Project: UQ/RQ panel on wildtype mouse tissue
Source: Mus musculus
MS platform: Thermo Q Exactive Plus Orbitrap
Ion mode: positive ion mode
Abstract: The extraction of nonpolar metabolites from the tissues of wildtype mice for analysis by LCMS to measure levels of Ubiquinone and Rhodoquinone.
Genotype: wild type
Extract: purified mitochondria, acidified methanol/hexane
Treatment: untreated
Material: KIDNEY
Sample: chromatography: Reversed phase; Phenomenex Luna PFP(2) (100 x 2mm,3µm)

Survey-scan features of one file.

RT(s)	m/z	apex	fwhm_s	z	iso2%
1	826.479	5.0e4	1	-	-
1	850.495	4.5e4	4	-	-
1	949.516	4.3e4	3	-	-
1	878.560	5.9e4	2	-	-
2	792.984	5.6e4	3	-	-
2	863.571	4.9e4	1	-	-
2	803.539	4.0e4	1	-	-
2	890.447	6.3e4	1	-	-
3	800.533	7.7e4	3	-	-
3	882.476	6.9e4	2	-	-
3	789.627	4.6e4	1	-	-
3	890.464	6.2e4	4	-	-
3	878.547	5.8e4	1	-	-
3	769.179	4.7e4	1	-	-
3	731.594	7.1e4	1	-	-
3	866.476	5.1e4	1	-	-
3	831.558	1.5e5	2	-	-
3	859.539	1.2e5	2	-	-
3	890.438	6.1e4	1	-	-
3	860.522	5.4e4	1	-	-
4	907.623	9.0e4	2	-	-
4	802.563	5.4e4	8	-	-
4	859.522	9.9e4	1	-	-
4	769.179	5.2e4	0	-	-
4	931.575	4.5e4	1	-	-
4	861.542	4.1e4	1	-	-
4	965.484	4.3e4	1	-	-
5	762.545	8.9e4	1	-	-
5	908.518	8.9e4	2	-	-
5	870.485	5.4e4	4	-	-
5	859.541	1.0e5	2	-	-
5	753.569	8.1e4	1	-	-
6	787.525	4.0e4	1	-	-
6	831.557	1.5e5	2	-	-
6	965.493	4.5e4	1	-	-
6	908.520	9.0e4	1	-	-
6	768.099	4.1e4	5	-	-
6	878.560	5.7e4	2	-	-
7	839.529	8.0e4	2	-	-
7	908.531	1.0e5	2	-	-
7	853.512	9.9e4	10	-	-
7	907.625	7.0e4	1	-	-
7	803.539	5.6e4	4	-	-
7	907.599	7.3e4	2	-	-
7	882.496	5.2e4	1	-	-
7	890.461	5.2e4	2	-	-
7	878.544	5.5e4	2	-	-
7	944.493	4.3e4	1	-	-
7	863.569	4.8e4	1	-	-
8	787.529	5.5e4	2	-	-
8	913.567	6.1e4	13	-	-
8	870.490	4.9e4	1	-	-
8	850.495	4.3e4	5	-	-
8	826.482	5.6e4	11	-	-
8	908.520	9.8e4	3	-	-
8	859.537	1.1e5	4	-	-
9	890.586	4.9e4	1	-	-
9	891.473	4.9e4	5	-	-
9	965.485	4.1e4	4	-	-
9	877.538	6.3e4	1	-	-
9	860.538	6.0e4	1	-	-
9	731.605	9.3e4	5	-	-
9	877.552	7.8e4	1	-	-
9	870.491	5.1e4	1	-	-
10	802.562	5.3e4	1	-	-
10	965.492	4.8e4	0	-	-
10	882.484	7.7e4	4	-	-
10	787.524	4.6e4	1	-	-
10	878.543	5.1e4	1	-	-
11	866.456	6.0e4	3	-	-
11	931.535	4.4e4	1	-	-
11	891.469	4.1e4	8	-	-
11	866.474	5.1e4	7	-	-
11	965.484	4.8e4	1	-	-
11	762.542	8.2e4	4	-	-
11	747.570	5.5e4	2	-	-
11	878.554	5.1e4	1	-	-
12	859.539	9.4e4	0	-	-
12	882.493	6.7e4	1	-	-
12	769.264	1.0e5	1	-	-
12	908.524	9.6e4	1	-	-
12	863.571	5.7e4	9	-	-
13	883.534	1.0e5	10	-	-
13	890.461	6.5e4	7	-	-
13	859.524	9.9e4	1	-	-
13	834.238	4.8e4	12	-	-
13	663.455	3.9e4	3	-	-
13	877.541	7.4e4	8	-	-
13	965.490	4.4e4	6	-	-
13	769.009	4.3e4	3	-	-
14	787.527	5.3e4	3	-	-
14	800.539	8.0e4	12	1	-
14	762.590	6.3e4	1	-	-
14	890.588	4.3e4	1	-	-
14	859.521	9.8e4	1	-	-
14	841.582	8.9e4	19	-	-
14	866.457	6.6e4	1	-	-
15	860.535	5.9e4	1	-	-
15	803.548	4.8e4	2	-	-
15	845.550	4.5e4	1	-	-
15	878.549	5.0e4	4	-	-
15	769.179	4.2e4	2	-	-
15	931.543	4.1e4	2	-	-
16	882.477	7.2e4	2	-	-
16	792.983	4.8e4	1	-	-
16	768.097	4.1e4	2	-	-
16	866.456	6.1e4	1	-	-
16	850.498	4.5e4	7	-	-
16	907.596	6.9e4	2	-	-
16	845.546	4.4e4	2	-	-
16	762.526	6.8e4	1	-	-
16	890.460	5.6e4	3	-	-
16	935.520	4.7e4	7	-	-
16	858.728	4.1e4	11	-	-
16	859.539	1.1e5	2	-	-
16	870.487	4.7e4	10	-	-
17	769.009	4.3e4	3	-	-
17	908.523	7.8e4	1	-	-
17	882.496	5.8e4	1	-	-
17	926.527	6.0e4	24	-	-
17	853.515	1.0e5	5	-	-
17	859.522	1.1e5	1	-	-
17	769.263	9.7e4	1	-	-
17	908.515	7.9e4	1	-	-
17	802.566	5.9e4	11	-	-
17	792.983	4.5e4	2	-	-
17	792.278	1.0e5	2	-	-
17	762.590	7.0e4	1	-	-
17	866.456	6.4e4	8	-	-
18	882.475	6.7e4	1	-	-
18	907.624	8.9e4	9	-	-
18	762.589	6.5e4	0	-	-
18	789.626	4.1e4	1	-	-
18	747.579	7.3e4	8	-	-
18	787.524	4.4e4	1	-	-
19	908.523	8.0e4	2	-	-
19	731.602	9.7e4	2	-	-
19	769.179	4.0e4	2	-	-
19	890.587	4.3e4	2	-	-
19	883.535	8.9e4	3	-	-
19	863.586	6.1e4	2	-	-
19	789.627	4.6e4	3	-	-
19	877.536	6.1e4	1	-	-
20	853.526	8.3e4	1	-	-
20	787.527	4.5e4	1	-	-
20	863.568	4.7e4	1	-	-
20	800.535	7.0e4	3	-	-
20	803.547	4.6e4	4	-	-
20	853.514	9.5e4	6	-	-
20	877.550	7.6e4	2	-	-
20	890.587	4.4e4	2	-	-
20	931.531	4.1e4	1	-	-
21	826.483	4.9e4	4	-	-
21	867.476	4.5e4	8	-	-
21	859.522	1.0e5	1	-	-
21	883.536	9.1e4	3	-	-
21	882.500	7.7e4	1	-	-
21	800.543	7.2e4	1	-	-
21	949.516	4.1e4	2	-	-
21	792.984	3.9e4	1	-	-
21	878.546	5.2e4	2	-	-
21	787.520	4.0e4	5	-	-
22	882.472	7.0e4	1	-	-
22	762.522	6.3e4	1	-	-
22	874.498	4.7e4	5	-	-
22	631.552	4.1e4	8	-	-
22	878.566	5.4e4	2	-	-
23	769.266	9.1e4	1	1	-
23	674.426	5.2e4	2	-	-
23	630.228	4.9e4	2	-	-
23	659.582	4.5e4	2	-	-
23	637.906	4.3e4	1	-	-
23	877.546	6.4e4	4	-	-
23	696.440	5.2e4	1	-	-
23	674.253	5.0e4	2	-	-
23	645.072	4.6e4	3	-	-
23	667.256	4.4e4	1	-	-
23	913.567	6.0e4	10	-	-
23	637.559	5.8e4	1	-	-
23	659.745	5.2e4	2	-	-
23	866.475	4.9e4	4	-	-
23	644.905	4.6e4	2	-	-
23	700.036	4.4e4	1	-	-
23	699.839	3.9e4	1	-	-
23	726.255	3.9e4	2	-	-
23	859.537	1.3e5	6	-	-
23	682.231	4.8e4	2	-	-
23	908.522	8.9e4	3	-	-
23	630.398	6.2e4	1	-	-
23	667.082	5.3e4	1	-	-
23	943.484	4.9e4	5	-	-
23	735.061	4.8e4	2	-	-
23	673.627	4.8e4	1	-	-
23	708.647	4.6e4	1	-	-
23	793.837	4.5e4	1	-	-
23	863.568	4.4e4	1	-	-
23	652.243	4.4e4	2	-	-
23	803.545	4.0e4	2	2	-
23	907.622	8.4e4	6	-	-
23	691.236	4.3e4	1	-	-
23	622.894	5.3e4	1	-	-
23	645.244	5.1e4	1	-	-
23	666.922	4.1e4	2	-	-
24	882.495	6.8e4	2	-	-
24	652.413	6.0e4	2	-	-
24	637.733	4.2e4	2	-	-
24	883.522	8.6e4	1	-	-
24	824.473	8.1e4	4	-	-
24	925.511	7.9e4	3	-	-
24	886.567	7.0e4	2	-	-
24	656.015	4.4e4	1	-	-
24	890.461	5.4e4	1	-	-
24	717.435	5.0e4	1	-	-
24	792.985	4.6e4	2	-	-
24	682.430	3.9e4	2	-	-
24	883.533	9.1e4	3	-	-
24	863.587	5.9e4	1	-	-
24	802.564	5.0e4	2	-	-
24	808.035	4.2e4	4	-	-
24	890.585	4.9e4	2	-	-
25	886.543	7.2e4	3	-	-
25	811.536	7.1e4	4	-	-
25	878.552	5.0e4	1	-	-
25	903.567	5.6e4	24	-	-
25	894.525	5.0e4	2	-	-
25	800.538	6.8e4	6	-	-
25	957.520	7.2e4	4	-	-
25	931.540	4.5e4	2	-	-
25	878.567	5.5e4	1	-	-
25	861.547	4.0e4	1	-	-
26	762.523	7.4e4	3	-	-
26	860.520	5.3e4	1	-	-
26	935.523	4.9e4	4	-	-
26	826.485	5.2e4	6	-	-
26	788.617	1.2e5	3	-	-
26	863.571	6.4e4	2	-	-
26	694.423	5.6e4	3	-	-
26	706.532	4.2e4	1	-	-
26	716.539	8.8e4	4	-	-
27	606.366	6.1e4	4	-	-
27	628.372	6.2e4	3	-	-
27	672.406	6.0e4	4	2	-
27	645.071	5.8e4	2	-	-
27	606.869	4.4e4	2	-	-
27	922.720	5.1e4	1	-	-
27	907.597	7.7e4	3	-	-
28	878.566	6.3e4	1	-	-
28	886.547	5.9e4	1	-	-
28	727.548	9.9e4	3	-	-
28	930.597	7.6e4	1	-	-
28	912.746	5.9e4	1	-	-
28	877.540	5.3e4	2	-	-
28	838.532	1.0e5	1	-	-
28	829.548	7.7e4	3	-	-
28	636.542	6.6e4	4	-	-
28	755.547	6.5e4	4	-	-
28	650.393	6.2e4	4	-	-
28	856.543	1.3e5	1	-	-
28	753.566	1.2e5	16	-	-
28	765.537	9.6e4	1	-	-
28	739.542	5.8e4	3	-	-
28	802.570	1.0e5	6	-	-
28	706.538	7.4e4	2	-	-
28	643.399	4.7e4	2	-	-
28	792.983	1.0e5	3	-	-
28	769.851	1.1e5	4	-	-
28	858.727	1.1e5	3	-	-
28	768.928	9.7e4	6	-	-
28	922.717	6.7e4	3	-	-
28	948.740	6.7e4	2	1	-
28	859.546	6.1e4	1	-	-
28	735.565	4.9e4	3	-	-
28	718.410	4.5e4	3	-	-
28	793.284	1.5e5	4	-	-
28	765.528	1.0e5	3	-	-
28	846.695	6.8e4	3	-	-
28	952.771	5.6e4	2	-	-
29	716.531	8.2e4	3	-	-
29	822.467	8.2e4	1	-	-
29	884.745	7.1e4	3	-	-
29	664.460	6.3e4	4	-	-
29	948.746	5.6e4	2	-	-
29	797.595	1.5e5	4	-	-
29	950.759	1.3e5	2	1	-
29	747.577	1.2e5	5	-	-
29	855.566	1.1e5	5	-	-
29	705.581	8.7e4	2	-	-
29	974.758	7.5e4	3	1	-
29	763.590	7.0e4	3	-	-
29	634.448	5.1e4	3	-	-
29	650.895	4.7e4	3	-	-
29	694.426	4.6e4	1	-	-
29	672.524	4.4e4	1	-	-
29	733.556	1.4e5	4	-	-
29	886.727	1.2e5	2	1	-
29	743.561	1.1e5	1	-	-
29	838.642	1.0e5	1	-	-
29	912.740	9.5e4	3	1	-
29	976.771	8.3e4	3	-	-
29	831.693	6.0e4	3	-	-
29	859.736	5.7e4	4	-	-
29	793.837	1.4e5	4	-	-
29	721.555	1.1e5	4	-	-
29	738.539	9.8e4	5	-	-
29	696.439	9.4e4	1	-	-
29	652.410	8.6e4	2	-	-
29	756.563	7.5e4	2	-	-
29	817.715	6.0e4	5	-	-
29	856.711	4.8e4	2	-	-
29	678.471	4.0e4	3	-	-
29	608.387	1.1e5	1	-	-
29	903.749	6.2e4	1	-	-
29	838.542	1.1e5	1	-	-
29	979.676	6.6e4	1	-	-
29	773.557	4.1e4	2	-	-
29	803.558	5.9e4	2	-	-
29	934.521	5.4e4	1	-	-
30	841.583	8.9e4	8	-	-
30	787.599	7.9e4	0	-	-
30	859.537	7.7e4	2	-	-
30	822.604	7.0e4	3	-	-
30	886.547	6.6e4	1	-	-
30	701.539	5.5e4	1	-	-
30	769.009	4.5e4	1	-	-
30	825.476	4.4e4	1	-	-
30	692.521	9.8e4	2	-	-
30	869.475	9.3e4	1	-	-
30	762.592	9.0e4	3	-	-
30	908.533	5.9e4	1	-	-
30	934.533	5.5e4	1	-	-
30	903.568	4.9e4	3	-	-
30	800.540	4.6e4	2	-	-
30	788.615	1.2e5	3	-	-
30	910.553	8.4e4	2	-	-
30	789.544	7.1e4	1	-	-
30	883.536	6.8e4	2	-	-
30	823.470	6.3e4	2	-	-
30	877.537	5.5e4	1	-	-
30	910.547	7.7e4	2	-	-
30	853.530	6.6e4	1	-	-
30	839.531	6.6e4	1	-	-
30	925.511	4.3e4	1	-	-
30	829.555	6.9e4	2	-	-
30	863.567	5.1e4	2	-	-
30	878.566	5.0e4	3	-	-
30	636.543	4.5e4	4	-	-
30	913.574	4.8e4	2	-	-
31	962.623	4.0e4	1	-	-
31	698.315	1.4e5	1	1	23
31	636.328	9.0e4	1	1	-
31	635.360	8.5e4	1	2	-
31	775.230	6.8e4	2	-	-
31	978.616	4.9e4	2	-	-
31	999.001	4.9e4	1	-	-
31	734.273	1.4e5	1	2	-
31	957.651	1.2e5	1	-	-
31	872.962	1.1e5	1	2	-
31	727.287	7.9e4	1	-	-
31	845.346	7.7e4	1	2	-
31	964.389	7.6e4	1	-	-
31	692.528	6.9e4	0	-	-
31	624.209	6.2e4	1	2	-
31	989.650	5.5e4	1	-	-
31	992.010	5.4e4	1	-	-
31	988.638	4.7e4	1	-	-
31	882.960	4.7e4	1	1	-
31	623.212	1.3e5	1	2	-
31	608.233	1.2e5	1	2	-
31	753.906	8.0e4	1	2	-
31	767.224	7.8e4	1	-	-
31	958.388	7.8e4	1	-	-
31	735.271	7.6e4	1	-	-
31	879.956	6.1e4	1	-	-
31	871.960	5.2e4	1	-	-
31	715.560	4.9e4	0	-	-
31	618.237	4.7e4	1	-	-
31	634.860	1.3e5	1	1	-
31	991.336	8.2e4	1	1	-
31	754.527	6.1e4	1	-	-
31	607.243	5.2e4	1	-	-
31	997.370	4.9e4	1	-	-
31	646.871	4.3e4	1	2	-
31	791.216	6.0e4	1	-	-
31	781.280	5.9e4	1	-	-
31	908.569	4.6e4	1	-	-
31	793.189	4.5e4	2	-	-
31	859.529	6.8e4	1	-	-
31	791.206	5.6e4	1	-	-
32	793.280	5.2e4	1	-	-
32	792.197	5.2e4	1	-	-
32	705.582	4.6e4	1	-	-
32	890.579	4.6e4	2	-	-
32	823.480	5.8e4	1	-	-
32	692.527	7.1e4	2	-	-
32	716.527	6.5e4	3	-	-
32	769.851	6.4e4	1	-	-
32	788.539	1.1e5	3	1	-
32	907.617	9.7e4	3	-	-
32	841.581	6.4e4	2	-	-
32	931.587	4.1e4	2	-	-
